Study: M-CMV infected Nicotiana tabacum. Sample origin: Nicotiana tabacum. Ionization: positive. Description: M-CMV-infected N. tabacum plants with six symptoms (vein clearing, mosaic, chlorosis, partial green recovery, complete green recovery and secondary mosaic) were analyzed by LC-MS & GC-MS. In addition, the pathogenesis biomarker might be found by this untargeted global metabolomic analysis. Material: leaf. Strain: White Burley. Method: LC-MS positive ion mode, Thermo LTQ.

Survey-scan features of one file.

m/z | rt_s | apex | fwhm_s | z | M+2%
298.6 | 278 | 1.3e4 | 3 | - | -
473.3 | 278 | 5.4e4 | 2 | - | -
296.0 | 278 | 3.6e4 | 6 | - | -
386.3 | 278 | 2.7e4 | 3 | - | -
703.8 | 278 | 2.6e4 | 2 | - | -
636.1 | 278 | 2.2e4 | 3 | - | -
511.4 | 278 | 1.6e4 | 4 | - | -
390.1 | 279 | 6.6e4 | 3 | - | -
389.2 | 279 | 6.5e4 | 2 | - | -
388.1 | 279 | 4.2e4 | 2 | - | -
519.4 | 279 | 1.6e4 | 4 | - | -
447.5 | 279 | 1.4e4 | 4 | - | -
462.7 | 279 | 2.3e4 | 3 | - | -
256.2 | 280 | 7.1e4 | 4 | 1 | -
261.2 | 280 | 4.0e4 | 3 | 1 | -
525.4 | 280 | 2.9e4 | 3 | - | -
325.3 | 280 | 2.0e4 | 6 | - | -
320.2 | 280 | 1.8e4 | 2 | - | -
585.6 | 280 | 1.3e4 | 6 | - | -
658.6 | 280 | 1.3e4 | 4 | - | -
337.3 | 280 | 4.3e4 | 2 | - | -
520.3 | 280 | 2.5e4 | 4 | - | -
879.8 | 280 | 2.2e4 | 3 | - | -
335.3 | 280 | 1.9e4 | 3 | - | -
324.4 | 280 | 1.7e4 | 3 | - | -
270.3 | 280 | 1.7e4 | 3 | - | -
425.5 | 280 | 1.5e4 | 6 | - | -
323.2 | 280 | 1.3e4 | 5 | - | -
313.4 | 280 | 4.8e4 | 2 | - | -
269.3 | 280 | 4.6e4 | 2 | - | -
431.3 | 280 | 3.2e4 | 2 | - | -
649.4 | 280 | 1.6e4 | 7 | - | -
298.1 | 280 | 1.6e4 | 4 | - | -
162.0 | 280 | 1.5e4 | 5 | - | -
610.3 | 280 | 1.4e4 | 2 | - | -
329.3 | 281 | 2.1e4 | 3 | - | -
157.1 | 281 | 1.6e4 | 11 | - | -
471.5 | 281 | 6.6e4 | 2 | 1 | -
838.8 | 281 | 3.7e4 | 4 | - | -
124.0 | 281 | 3.0e4 | 29 | - | -
